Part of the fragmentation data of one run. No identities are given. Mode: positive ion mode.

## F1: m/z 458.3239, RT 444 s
85.0994 (48); 87.0459 (30); 89.0609 (87); 113.1304 (52); 131.0697 (38); 133.0878 (60); 177.1145 (70); 188.1054 (34); 217.1080 (52); 221.1390 (83); 230.1605 (38); 340.2075 (45); 351.2050 (100); 351.7050 (45); 351.7625 (36); 447.3355 (68); 449.3098 (68); 449.8127 (52)

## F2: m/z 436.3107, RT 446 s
85.1011 (41); 89.0589 (92); 102.0646 (44); 111.1180 (45); 112.0841 (40); 133.0858 (74); 166.0868 (46); 210.1148 (41); 211.1159 (40); 232.1222 (39); 245.1460 (41); 285.2902 (45); 308.2238 (42); 318.6979 (81); 329.1865 (100); 329.6833 (47); 331.2438 (45); 420.8074 (42)

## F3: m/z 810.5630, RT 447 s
133.0880 (12); 135.0876 (12); 184.8967 (12); 198.2339 (12); 271.1655 (15); 275.2103 (12); 283.1554 (12); 353.2692 (11); 405.3177 (12); 435.1644 (13); 569.0305 (13); 615.3523 (13); 687.3963 (14); 806.5504 (11); 806.6049 (29); 807.6190 (17); 807.7308 (16); 810.5579 (100)

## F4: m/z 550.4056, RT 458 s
89.0553 (52); 133.0855 (100); 221.1355 (33); 249.1105 (35); 265.1681 (32); 293.2217 (34); 333.1907 (34); 343.3246 (33); 415.2591 (32); 436.7742 (69); 437.3064 (35); 497.8604 (39); 520.3628 (32); 541.8914 (100); 542.3882 (77); 544.3619 (55); 544.8708 (61); 550.4038 (84)

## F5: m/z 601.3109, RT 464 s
109.1050 (41); 211.1362 (40); 213.0295 (48); 255.1746 (39); 269.2635 (32); 331.2547 (33); 374.2356 (36); 387.3197 (37); 401.8072 (38); 416.9057 (48); 437.2943 (36); 489.1872 (32); 539.6023 (33); 581.4652 (48); 598.4869 (73); 599.2931 (31); 599.4798 (56); 601.3078 (100)

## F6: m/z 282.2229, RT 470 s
113.1325 (40); 159.0007 (17); 210.1234 (27); 216.9352 (38); 222.8723 (26); 257.9000 (49); 260.8840 (30); 263.8884 (24); 282.2214 (100)

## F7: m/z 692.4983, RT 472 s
161.0806 (28); 171.1021 (28); 195.1197 (38); 201.1273 (34); 215.1325 (27); 311.2922 (26); 311.3203 (32); 373.2210 (29); 380.7786 (27); 385.1279 (26); 430.0083 (26); 458.9186 (26); 459.3489 (27); 469.4203 (25); 475.3483 (27); 630.6393 (28); 688.5378 (36); 692.4971 (100)

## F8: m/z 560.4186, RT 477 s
86.0957 (31); 89.0602 (27); 133.0893 (28); 137.1425 (27); 199.0043 (24); 226.9508 (51); 254.1149 (25); 314.2806 (25); 340.2957 (24); 341.7825 (26); 354.1829 (23); 357.2386 (26); 378.8258 (27); 395.2115 (25); 523.4150 (29); 548.9053 (24); 551.3745 (25); 560.4196 (100)

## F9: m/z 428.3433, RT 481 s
99.0782 (43); 114.0883 (45); 120.9887 (59); 199.1474 (37); 205.0852 (27); 217.1960 (24); 233.9978 (24); 273.1824 (40); 311.3051 (40); 312.1276 (46); 319.2411 (53); 345.1685 (30); 393.2657 (40); 411.3473 (40); 413.2606 (23); 417.2305 (46); 425.0224 (42); 428.3439 (100)

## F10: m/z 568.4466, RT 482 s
99.0434 (81); 113.1304 (59); 134.0865 (71); 149.0225 (63); 175.1668 (73); 182.8962 (65); 183.2163 (83); 200.8594 (68); 213.1106 (85); 226.9477 (59); 246.9190 (83); 313.2804 (68); 319.1556 (60); 442.3385 (72); 507.4383 (100); 535.3664 (72); 536.3558 (60); 550.5225 (59)

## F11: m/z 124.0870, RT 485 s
123.0940 (17); 124.0318 (17); 124.0852 (100)

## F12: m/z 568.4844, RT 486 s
102.1269 (28); 133.0859 (32); 147.0489 (26); 168.0397 (33); 191.1030 (32); 198.8669 (31); 224.1088 (29); 236.2443 (27); 243.2003 (27); 280.2610 (37); 312.2561 (32); 319.3086 (34); 367.4214 (37); 458.4376 (27); 550.5052 (33); 551.5029 (30); 552.4457 (27); 568.4896 (100)

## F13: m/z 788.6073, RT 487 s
133.0867 (31); 135.0992 (26); 140.0681 (21); 177.1133 (30); 221.0806 (26); 311.2993 (30); 313.3194 (18); 327.2220 (18); 369.2567 (22); 371.1577 (27); 377.2143 (19); 390.2596 (21); 429.3778 (22); 431.0519 (23); 589.4016 (25); 727.4284 (22); 767.0513 (33); 788.6147 (100)

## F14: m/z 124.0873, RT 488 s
123.0948 (24); 123.9610 (17); 124.0362 (24); 124.0858 (100)

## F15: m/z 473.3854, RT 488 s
133.0872 (37); 151.1170 (37); 184.8778 (32); 199.1334 (25); 200.9582 (28); 217.1470 (40); 239.2391 (53); 252.1857 (29); 291.0711 (29); 313.2788 (81); 327.8444 (27); 328.8350 (41); 344.7735 (27); 347.1363 (35); 455.3686 (100); 455.4163 (35); 456.3794 (33); 471.3779 (27)

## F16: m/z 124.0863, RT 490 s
123.0970 (57); 124.0352 (53); 124.0876 (100)

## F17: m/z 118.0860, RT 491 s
117.4442 (38); 118.0874 (100)

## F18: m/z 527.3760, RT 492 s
95.0922 (31); 97.0623 (43); 123.0838 (35); 123.1213 (58); 155.1068 (32); 175.1564 (30); 176.1576 (40); 184.8912 (34); 187.1498 (45); 201.1639 (30); 215.1879 (30); 449.3429 (36); 450.3311 (33); 451.3821 (36); 467.3556 (100); 521.3659 (37); 524.4152 (34); 525.3381 (40)

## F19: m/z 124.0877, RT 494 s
117.8517 (3); 124.0871 (100)

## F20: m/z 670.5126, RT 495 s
123.1145 (47); 170.1177 (49); 177.1067 (100); 203.1762 (41); 226.9619 (76); 231.9432 (41); 237.1095 (57); 282.8706 (39); 289.0764 (43); 302.7094 (71); 383.2103 (45); 412.3351 (46); 469.8074 (49); 511.3819 (56); 521.2926 (44); 559.5142 (41); 586.0992 (65); 667.9733 (59)

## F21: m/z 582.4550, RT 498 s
107.9699 (15); 133.0856 (15); 161.0880 (15); 177.1111 (16); 184.1215 (13); 207.0626 (14); 243.2063 (13); 249.9143 (14); 299.2951 (14); 313.2522 (16); 319.8271 (14); 336.6892 (16); 370.7973 (13); 378.4388 (14); 390.7816 (13); 518.3738 (13); 537.4399 (28); 582.4542 (100)

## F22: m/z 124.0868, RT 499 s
123.0925 (19); 123.4567 (3); 124.0866 (100); 124.2399 (3)

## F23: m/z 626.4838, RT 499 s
115.0585 (28); 125.1322 (28); 157.0937 (30); 189.1265 (28); 225.0470 (29); 260.8871 (27); 265.1654 (32); 284.8334 (25); 294.9159 (28); 308.2898 (26); 313.1290 (32); 317.0707 (25); 352.9118 (25); 404.2652 (26); 441.1768 (25); 450.3771 (26); 593.2924 (38); 626.4822 (100)

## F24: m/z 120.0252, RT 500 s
102.0585 (100); 120.0262 (98)

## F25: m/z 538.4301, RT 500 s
89.0574 (29); 125.0300 (22); 133.0847 (24); 149.1341 (24); 169.1908 (24); 183.2162 (22); 221.1543 (41); 290.9080 (27); 298.8172 (24); 368.8400 (31); 478.7564 (27); 492.7238 (27); 493.4120 (26); 494.4045 (33); 522.6554 (22); 532.0046 (32); 536.4386 (31); 538.4302 (100)

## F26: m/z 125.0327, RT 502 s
121.0018 (100); 125.0322 (54)

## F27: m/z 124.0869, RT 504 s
87.9465 (9); 124.0881 (100)

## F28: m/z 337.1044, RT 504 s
133.0895 (40); 141.0745 (55); 165.1658 (36); 254.0992 (31); 257.8778 (8); 257.9385 (15); 337.1057 (100)

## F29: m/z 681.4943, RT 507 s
127.0773 (32); 133.0838 (25); 141.9330 (36); 155.1069 (25); 166.0946 (32); 177.1062 (53); 209.1306 (24); 241.2173 (27); 278.7172 (33); 333.1934 (26); 444.3524 (31); 463.7010 (30); 495.2695 (30); 507.7928 (26); 534.4614 (24); 610.7993 (28); 673.9633 (26); 681.4896 (100)

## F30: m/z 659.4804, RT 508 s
123.0772 (60); 123.1170 (81); 133.0825 (99); 181.1611 (54); 309.2265 (54); 321.2549 (54); 339.2920 (53); 380.3445 (70); 439.1880 (57); 439.3964 (63); 451.3402 (57); 471.4213 (57); 497.2890 (68); 622.1319 (64); 623.4344 (65); 651.4568 (56); 656.4968 (100); 657.5038 (55)

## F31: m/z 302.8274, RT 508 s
93.0696 (43); 107.0858 (39); 113.0566 (61); 162.9092 (100); 164.9105 (44); 168.0398 (37); 187.1744 (38); 191.1114 (44); 191.8954 (41); 210.8880 (30); 219.8911 (45); 262.8370 (29); 266.1444 (52); 279.9066 (54); 280.9053 (33); 284.2270 (28); 285.2820 (49); 295.6816 (30)

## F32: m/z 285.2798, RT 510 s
83.0845 (24); 85.1008 (33); 103.0775 (33); 111.1161 (24); 113.1348 (24); 117.0913 (21); 124.1227 (42); 127.1150 (26); 145.1388 (30); 159.1372 (33); 222.9885 (21); 228.1447 (21); 256.8894 (27); 265.1013 (24); 269.2181 (25); 279.8934 (23); 280.9021 (23); 285.2816 (100)

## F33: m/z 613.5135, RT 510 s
87.9671 (28); 159.0461 (27); 206.8972 (28); 213.9855 (26); 255.2384 (33); 279.2420 (30); 329.2453 (100); 335.2725 (26); 416.3665 (30); 427.3564 (27); 440.3514 (26); 445.1157 (25); 480.2766 (31); 497.0544 (33); 567.4541 (25); 597.4350 (26); 597.5640 (69); 610.3280 (27)

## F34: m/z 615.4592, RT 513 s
226.9600 (77); 238.1519 (100); 254.1912 (72); 269.2473 (89); 346.0150 (69); 347.3327 (70); 371.2076 (91); 419.2147 (72); 449.3141 (86); 450.3271 (83); 471.8141 (91); 497.3909 (83); 501.2556 (72); 501.6741 (69); 559.4776 (64); 598.4566 (67); 599.5708 (70); 613.4749 (64)

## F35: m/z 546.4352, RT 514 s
125.0926 (45); 130.0592 (50); 133.9971 (48); 211.2319 (44); 215.1306 (52); 227.1309 (80); 245.1415 (92); 251.1328 (43); 267.2096 (49); 303.7524 (52); 314.8631 (42); 340.7917 (54); 341.3020 (44); 406.2434 (46); 414.7580 (48); 497.3872 (49); 511.4085 (100); 511.7253 (44)

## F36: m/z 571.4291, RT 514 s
89.0646 (62); 102.0729 (70); 133.0865 (100); 139.1100 (57); 160.1085 (73); 179.1362 (55); 187.9016 (56); 232.1279 (57); 245.1361 (67); 436.7820 (64); 439.2594 (63); 537.5226 (66); 537.9791 (64); 554.8985 (54); 562.9210 (58); 563.4185 (54); 565.8917 (92); 571.4328 (98)

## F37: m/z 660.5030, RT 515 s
125.0960 (57); 137.1404 (63); 189.1160 (86); 195.1366 (62); 227.1343 (70); 239.2393 (69); 241.1403 (54); 245.1349 (56); 313.2716 (64); 369.2252 (100); 387.2414 (84); 388.2469 (86); 455.3742 (87); 484.4287 (75); 625.4711 (67); 643.4882 (76); 651.4014 (67); 657.4818 (57)

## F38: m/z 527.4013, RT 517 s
117.0934 (47); 124.0828 (64); 177.1116 (100); 188.1053 (54); 205.0854 (47); 221.1411 (66); 232.1270 (63); 243.1727 (53); 252.1638 (52); 263.1756 (49); 277.8319 (54); 329.0588 (46); 395.2318 (47); 506.8706 (53); 509.4115 (51); 518.8777 (50); 519.4042 (55); 521.8683 (50)

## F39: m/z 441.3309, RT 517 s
99.0803 (43); 135.0017 (58); 137.1310 (43); 162.1320 (46); 184.8887 (54); 190.0192 (39); 233.8338 (43); 244.8433 (37); 268.8529 (41); 272.1486 (46); 316.8519 (46); 326.9238 (39); 350.8168 (40); 374.7245 (48); 387.1284 (46); 398.9198 (38); 439.3882 (47); 441.3249 (100)

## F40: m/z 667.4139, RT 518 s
139.0771 (23); 143.1031 (21); 171.1049 (27); 209.1451 (22); 227.2028 (32); 284.8140 (26); 302.8244 (26); 321.2408 (30); 346.9626 (22); 544.6436 (25); 599.2598 (21); 599.4299 (100); 600.4326 (27); 621.4133 (31); 622.4031 (37); 637.1168 (29); 649.5052 (22); 667.4109 (47)

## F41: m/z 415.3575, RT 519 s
99.0447 (50); 126.0973 (47); 133.1034 (50); 182.8939 (34); 184.8844 (49); 263.2337 (42); 264.9039 (35); 301.8116 (34); 318.2903 (36); 321.0236 (44); 351.9124 (33); 356.7171 (30); 395.3979 (47); 397.3531 (33); 397.3887 (41); 411.8236 (41); 413.2756 (56); 415.3573 (100)

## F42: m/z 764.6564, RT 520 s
173.1522 (50); 183.2219 (67); 184.0813 (59); 246.1608 (66); 247.1693 (48); 256.2301 (48); 269.2481 (100); 283.2669 (96); 284.2672 (55); 311.1592 (54); 324.3265 (55); 342.7722 (55); 358.8527 (49); 429.2380 (54); 488.0098 (82); 605.5927 (49); 747.4023 (60); 748.6420 (60)

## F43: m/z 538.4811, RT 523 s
97.0976 (37); 152.1207 (35); 184.8880 (100); 248.2393 (35); 262.2507 (34); 264.2671 (34); 266.2498 (41); 267.2521 (33); 280.2659 (42); 294.2783 (36); 315.2649 (33); 336.9342 (35); 344.9693 (39); 470.7093 (35); 474.6857 (38); 493.4175 (44); 495.3890 (38); 520.5166 (38)

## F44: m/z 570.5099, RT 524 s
101.0750 (36); 113.1285 (36); 184.8887 (65); 186.1885 (35); 206.9057 (41); 240.1996 (42); 242.8535 (35); 249.2145 (40); 281.2654 (45); 290.1597 (42); 298.2751 (39); 308.8596 (36); 328.3236 (39); 361.1915 (38); 442.4689 (42); 552.5063 (100); 554.5047 (39); 565.9432 (40)

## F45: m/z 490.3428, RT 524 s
82.9451 (36); 249.0664 (66); 282.8045 (37); 290.1462 (38); 303.8305 (34); 307.7985 (36); 325.1255 (34); 326.8304 (34); 329.1382 (34); 361.1949 (100); 361.2482 (38); 381.8116 (56); 417.2579 (57); 418.2618 (49); 447.3876 (38); 473.3172 (90); 474.3235 (37); 487.4217 (36)

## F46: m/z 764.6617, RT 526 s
102.0647 (47); 117.0912 (52); 169.1031 (47); 205.1678 (54); 255.2384 (98); 256.2460 (44); 269.2467 (40); 283.2683 (73); 284.2663 (98); 336.8101 (40); 352.6920 (61); 356.7732 (48); 474.6640 (40); 660.5350 (44); 743.4563 (40); 756.9269 (47); 758.8534 (44); 764.6634 (100)

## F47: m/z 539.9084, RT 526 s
127.1463 (37); 133.0964 (100); 161.1236 (51); 175.0355 (40); 184.8913 (37); 198.1640 (37); 212.1803 (36); 213.1660 (37); 216.9179 (36); 269.2277 (48); 299.0582 (37); 337.2699 (49); 368.7794 (36); 437.3360 (36); 471.7838 (40); 522.4153 (48); 525.2817 (37); 537.4099 (39)

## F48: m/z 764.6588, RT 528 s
101.0709 (36); 163.0788 (42); 182.8964 (30); 226.9510 (36); 255.2241 (50); 269.2505 (59); 283.2669 (100); 284.2704 (31); 285.8143 (31); 329.0838 (31); 418.7141 (34); 428.7273 (35); 465.7794 (30); 601.3487 (40); 662.5495 (35); 707.4822 (34); 761.5116 (46); 764.6562 (53)

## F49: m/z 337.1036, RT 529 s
168.0333 (38); 196.1320 (7); 269.8675 (20); 289.2663 (30); 296.1159 (20); 303.8491 (22); 319.2804 (18); 323.1605 (18); 335.2323 (21); 337.1050 (100)

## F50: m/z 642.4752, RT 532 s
87.0447 (75); 182.9986 (85); 184.8914 (94); 189.1651 (88); 283.2659 (72); 316.8589 (77); 349.2500 (83); 382.7948 (85); 411.3636 (77); 415.2596 (80); 440.8269 (83); 453.4121 (100); 457.2851 (94); 515.3466 (74); 526.7454 (85); 623.5707 (78); 639.6328 (91); 640.5164 (85)

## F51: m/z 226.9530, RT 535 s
75.8903 (45); 90.9759 (100); 124.0385 (24); 127.9659 (42); 132.9680 (30); 158.9646 (38); 176.9793 (49); 186.9732 (31); 200.9808 (5); 202.9670 (31); 211.1305 (24)

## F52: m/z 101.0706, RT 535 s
100.4683 (67); 101.0682 (100)

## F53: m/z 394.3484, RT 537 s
87.9746 (22); 90.9738 (15); 158.9658 (17); 158.9967 (28); 168.1120 (20); 176.9741 (15); 184.8888 (18); 226.9559 (12); 249.9211 (14); 251.1725 (20); 320.0020 (14); 322.2529 (32); 324.7815 (15); 346.7848 (13); 373.2291 (24); 392.2536 (12); 392.3481 (14); 394.3501 (100)

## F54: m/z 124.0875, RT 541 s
123.0893 (14); 123.9643 (11); 124.0384 (16); 124.0880 (100)

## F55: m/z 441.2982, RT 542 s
161.0806 (17); 166.0407 (15); 171.1151 (19); 181.9190 (17); 182.9985 (14); 184.8858 (16); 274.9233 (17); 287.8073 (15); 301.8838 (16); 310.8399 (21); 316.1619 (15); 351.9306 (19); 353.1886 (21); 397.7617 (15); 401.2137 (21); 402.2377 (14); 439.2544 (21); 441.3017 (100)

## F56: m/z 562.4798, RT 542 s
95.0496 (17); 105.0689 (22); 115.0767 (23); 122.1175 (19); 125.0345 (18); 162.9049 (20); 168.0371 (21); 264.2633 (18); 291.9060 (21); 306.8885 (21); 337.1092 (18); 345.7671 (23); 361.2705 (21); 365.2412 (18); 369.3139 (18); 470.7651 (17); 560.3947 (19); 562.4817 (100)

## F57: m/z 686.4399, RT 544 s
100.1237 (13); 137.1261 (14); 190.9095 (18); 191.9062 (14); 208.9234 (16); 214.1364 (17); 227.1245 (13); 233.0316 (15); 236.9353 (17); 247.9479 (15); 285.7267 (17); 385.8615 (15); 441.2981 (25); 446.7228 (13); 484.2267 (15); 495.8133 (14); 681.7885 (13); 686.4371 (100)

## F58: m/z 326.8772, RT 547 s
90.9768 (100); 158.9655 (43); 161.1111 (24); 184.8888 (25); 185.8984 (34); 190.9027 (19); 193.1920 (30); 238.8766 (28); 243.8800 (24); 256.8894 (34); 279.9023 (26); 280.9155 (40); 284.9146 (29); 286.9113 (29); 301.9221 (23); 309.0589 (19); 309.2267 (26); 312.2263 (33)

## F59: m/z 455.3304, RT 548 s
80.9493 (15); 101.0590 (17); 135.0808 (22); 149.0131 (13); 175.0148 (100); 176.0022 (15); 184.8897 (17); 193.0263 (15); 218.9253 (14); 249.1424 (16); 254.0963 (13); 280.8855 (20); 315.1751 (15); 329.1815 (13); 388.7886 (14); 436.3889 (21); 453.3791 (14); 455.3346 (61)

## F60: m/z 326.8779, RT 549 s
90.9769 (68); 111.0155 (25); 111.8549 (33); 149.1926 (42); 158.9656 (100); 159.9674 (34); 160.9167 (33); 161.1362 (34); 171.9901 (52); 217.1580 (43); 233.1532 (37); 240.9857 (28); 245.8739 (36); 261.8903 (44); 263.8984 (54); 275.2697 (39); 280.3058 (44); 282.9012 (34)

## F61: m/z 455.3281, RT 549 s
90.9776 (38); 118.9680 (44); 133.0872 (44); 148.9353 (46); 175.0158 (100); 176.0179 (40); 193.0242 (46); 226.9540 (59); 239.1500 (37); 259.0444 (36); 284.8155 (52); 289.9225 (47); 315.1667 (44); 318.0631 (42); 319.7814 (47); 320.8630 (49); 436.4135 (38); 453.5220 (45)

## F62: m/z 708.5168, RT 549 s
90.9738 (32); 117.0890 (31); 132.9886 (31); 133.0851 (31); 164.9258 (30); 276.8882 (30); 311.9416 (31); 339.3029 (33); 437.2279 (31); 439.2069 (53); 492.7112 (36); 572.4785 (34); 589.4307 (31); 607.3867 (100); 661.3988 (37); 663.4514 (59); 665.4849 (35); 704.2499 (36)

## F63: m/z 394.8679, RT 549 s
90.9776 (76); 107.9660 (62); 158.9648 (64); 159.1513 (24); 177.1142 (64); 222.9052 (42); 225.1368 (53); 226.9517 (100); 322.2604 (53); 323.3999 (10); 342.0769 (46); 346.6735 (64); 349.1839 (45); 350.1653 (42); 351.8376 (37); 377.3264 (24); 393.2067 (41); 393.3466 (45)

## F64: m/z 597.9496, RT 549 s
89.0593 (54); 101.0909 (57); 115.1077 (100); 117.0890 (44); 145.1028 (46); 173.1583 (43); 184.8886 (39); 199.1391 (48); 208.8863 (45); 231.0604 (43); 233.1745 (95); 259.9379 (42); 266.1378 (43); 274.8806 (40); 342.7758 (40); 374.9398 (40); 435.3054 (41); 569.3293 (44)

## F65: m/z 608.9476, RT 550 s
80.9492 (32); 113.9842 (31); 115.1136 (80); 117.0919 (68); 173.1562 (100); 175.1345 (42); 177.1140 (34); 214.1591 (70); 233.1758 (35); 244.7559 (35); 269.7161 (62); 271.7319 (33); 278.7203 (32); 301.2214 (35); 405.3535 (32); 597.9557 (76); 600.4286 (38); 606.9921 (33)

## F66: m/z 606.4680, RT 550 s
115.1127 (43); 117.0954 (32); 124.0827 (30); 171.1384 (26); 173.1533 (63); 175.1333 (39); 185.1343 (28); 205.1022 (27); 214.1517 (46); 231.1974 (24); 243.1767 (48); 269.7223 (66); 272.1915 (100); 285.2263 (28); 307.7457 (31); 316.1866 (33); 330.2446 (25); 604.5646 (30)

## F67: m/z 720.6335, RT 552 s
87.0408 (34); 127.1461 (35); 140.0608 (33); 212.8174 (34); 231.1325 (33); 255.2331 (32); 256.2327 (33); 269.2514 (70); 283.2653 (100); 297.2761 (41); 343.2390 (33); 457.7773 (34); 471.3166 (33); 505.3398 (40); 617.3646 (38); 663.4543 (60); 708.9198 (35); 720.6384 (66)

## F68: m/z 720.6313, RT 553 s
121.0760 (25); 135.1053 (27); 166.9177 (30); 168.0394 (22); 201.1833 (27); 208.9059 (23); 255.2323 (39); 256.2263 (20); 269.2479 (44); 280.8947 (22); 282.9107 (24); 283.2630 (100); 283.3221 (24); 297.2751 (33); 299.7008 (22); 327.0811 (21); 580.3907 (31); 720.6344 (56)

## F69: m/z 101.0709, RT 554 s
101.0080 (24); 101.0707 (100)

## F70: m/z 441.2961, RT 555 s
132.9817 (41); 151.1512 (46); 181.1583 (38); 184.8885 (29); 189.0146 (29); 249.1264 (30); 253.2633 (34); 261.0897 (32); 283.1453 (38); 290.2204 (29); 403.7662 (32); 425.0552 (33); 425.3093 (38); 425.3708 (29); 426.3062 (40); 427.3247 (30); 439.3900 (42); 441.2982 (100)

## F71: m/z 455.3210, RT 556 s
82.9433 (36); 90.9909 (35); 149.1344 (31); 175.0119 (37); 184.8860 (43); 190.8889 (30); 201.9601 (28); 279.1324 (43); 282.8212 (30); 284.9716 (53); 302.8416 (39); 344.8070 (28); 361.1802 (43); 381.3300 (32); 384.8436 (30); 407.3497 (29); 439.4091 (34); 455.3147 (100)

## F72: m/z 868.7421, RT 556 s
99.1159 (59); 117.0900 (45); 158.9683 (54); 269.2508 (100); 282.8279 (46); 283.2666 (51); 297.2803 (54); 366.2301 (47); 386.9445 (48); 421.7994 (45); 505.3277 (52); 542.6226 (50); 607.5906 (45); 820.4764 (57); 865.1248 (49); 865.5634 (46); 865.9026 (46); 868.7443 (56)

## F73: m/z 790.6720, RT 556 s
207.1288 (38); 262.8339 (42); 272.1978 (34); 280.0831 (57); 283.2660 (100); 284.8139 (60); 291.2172 (37); 309.2821 (77); 310.2773 (66); 337.1059 (54); 337.1643 (43); 341.1805 (43); 342.7687 (40); 342.8165 (34); 397.0360 (44); 490.0366 (34); 549.3580 (36); 767.9607 (37)

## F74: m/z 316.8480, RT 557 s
82.9463 (100); 94.9684 (16); 109.0969 (47); 148.9386 (84); 149.0593 (43); 182.8859 (43); 212.0475 (39); 249.9088 (39); 269.8744 (32); 270.8583 (56)

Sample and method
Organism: Homo sapiens
Mass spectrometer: maXis
Study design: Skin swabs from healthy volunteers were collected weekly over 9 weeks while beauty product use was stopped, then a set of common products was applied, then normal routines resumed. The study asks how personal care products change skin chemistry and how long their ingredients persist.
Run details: time: week 1.5; treatment: no beauty products; clinical group: healthy; material: skin swab, Foot; method: C18 positive ESI, maXis Q-TOF
Project: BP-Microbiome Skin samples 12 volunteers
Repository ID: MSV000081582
